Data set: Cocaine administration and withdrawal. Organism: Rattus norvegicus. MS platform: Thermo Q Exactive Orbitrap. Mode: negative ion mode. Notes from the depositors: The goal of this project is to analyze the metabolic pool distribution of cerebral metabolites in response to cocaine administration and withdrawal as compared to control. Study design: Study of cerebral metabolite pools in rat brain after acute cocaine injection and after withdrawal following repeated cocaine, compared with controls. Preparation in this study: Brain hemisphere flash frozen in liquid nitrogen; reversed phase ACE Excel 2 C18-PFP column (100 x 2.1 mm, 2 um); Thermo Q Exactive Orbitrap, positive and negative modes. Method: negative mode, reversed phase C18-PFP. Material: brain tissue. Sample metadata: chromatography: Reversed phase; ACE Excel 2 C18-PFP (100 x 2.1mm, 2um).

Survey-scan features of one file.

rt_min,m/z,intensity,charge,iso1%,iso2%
0.79,372.1,1.3e4,-,-,-
0.79,538.2,9.0e3,-,-,-
0.79,228.0,8.9e3,-,-,-
0.79,374.2,6.6e3,-,-,-
0.80,448.2,2.3e4,1,26,-
0.80,531.9,2.1e4,-,-,-
0.80,278.1,1.9e4,1,12,-
0.80,274.2,1.7e4,-,-,-
0.80,478.9,1.7e4,1,9,-
0.80,705.9,1.3e4,1,30,-
0.80,767.1,1.1e4,1,50,21
0.80,527.2,1.0e4,-,-,-
0.80,794.7,9.9e3,-,-,-
0.80,233.1,9.7e3,-,-,-
0.80,420.6,8.5e3,-,-,-
0.80,469.5,7.3e3,1,45,-
0.80,398.2,7.2e3,-,-,-
0.80,195.1,7.0e3,-,-,-
0.80,605.1,7.0e3,-,-,-
0.81,242.1,1.6e4,-,-,-
0.81,528.1,1.5e4,-,-,-
0.81,259.2,1.5e4,1,25,-
0.81,351.1,1.4e4,-,-,-
0.81,286.1,1.1e4,1,20,-
0.81,529.1,9.1e3,-,-,-
0.81,196.1,8.8e3,-,-,-
0.81,296.1,8.7e3,-,-,-
0.81,160.1,8.7e3,-,-,-
0.81,275.1,8.2e3,-,-,-
0.81,545.2,7.7e3,1,57,-
0.81,313.1,7.5e3,1,32,-
0.81,518.0,7.1e3,1,23,-
0.81,216.2,7.1e3,-,-,-
0.81,289.2,7.0e3,-,-,-
0.81,441.1,6.3e3,-,-,-
0.81,421.1,6.0e3,-,-,-
0.81,867.9,6.0e3,-,-,-
0.81,231.2,5.4e3,-,-,-
0.81,239.2,1.3e4,-,-,-
0.81,267.1,8.1e3,-,-,-
0.81,492.8,7.9e3,-,-,-
0.81,308.1,6.9e3,-,-,-
0.81,240.2,6.2e3,-,-,-
0.81,435.1,6.1e3,1,39,-
0.81,595.0,5.8e3,-,-,-
0.82,760.0,6.6e3,-,-,-
0.82,795.1,6.5e3,-,-,-
0.82,85.0,5.7e3,-,-,-
0.83,256.2,1.4e4,1,20,-
0.83,424.4,7.1e3,-,-,-
0.83,181.1,6.4e3,-,-,-
0.83,194.1,6.3e3,-,-,-
0.83,335.2,1.8e4,-,-,-
0.84,425.0,3.2e4,-,-,-
0.84,383.2,2.5e4,1,19,-
0.84,601.2,1.7e4,-,-,-
0.84,201.1,6.4e3,-,-,-
0.85,892.9,1.6e4,1,29,22
0.85,564.8,9.6e3,-,-,-
0.85,566.1,5.6e3,-,-,-
0.86,950.5,5.4e3,-,-,-
0.87,701.0,1.2e4,1,41,-
0.87,321.1,8.1e3,-,-,-
0.87,297.2,5.8e3,1,23,-
0.87,620.1,9.4e3,1,36,21
0.87,196.1,9.2e3,-,-,-
0.87,292.2,8.2e3,-,-,-
0.87,325.1,7.6e3,1,23,-
0.87,700.1,6.7e3,-,-,-
0.88,683.0,8.8e3,1,40,-
0.89,215.1,1.1e4,-,-,-
0.89,236.1,8.2e3,-,-,-
0.90,359.1,2.5e4,1,19,-
0.90,276.1,5.7e3,-,-,-
0.90,206.1,6.2e3,-,-,-
0.91,455.8,1.8e4,1,24,-
0.91,302.9,8.8e3,-,-,-
0.91,249.1,7.2e3,-,-,-
0.92,817.0,2.8e4,1,32,15
0.92,387.0,2.5e4,1,18,-
0.92,262.0,1.6e4,-,-,-
0.92,414.0,1.1e4,-,-,-
0.92,647.0,8.8e3,-,-,-
0.92,178.1,6.5e3,-,-,-
0.93,172.1,1.0e4,-,-,-
0.94,763.2,1.3e4,-,-,-
0.94,820.2,9.6e3,-,-,-
0.94,839.2,9.0e3,1,49,-
0.94,838.2,7.5e3,-,-,-
0.94,604.9,1.3e4,-,-,-
0.94,545.3,6.2e3,1,39,-
0.95,710.9,1.6e4,1,38,18
0.95,318.1,9.1e3,1,19,15
0.95,587.1,7.4e3,1,48,-
0.95,332.2,5.6e3,-,-,-
0.98,831.1,1.9e4,1,30,-
0.98,196.1,9.9e3,-,-,-
0.98,222.1,9.4e3,-,-,-
0.98,513.1,7.2e3,1,24,-
0.98,461.1,1.2e4,1,31,12
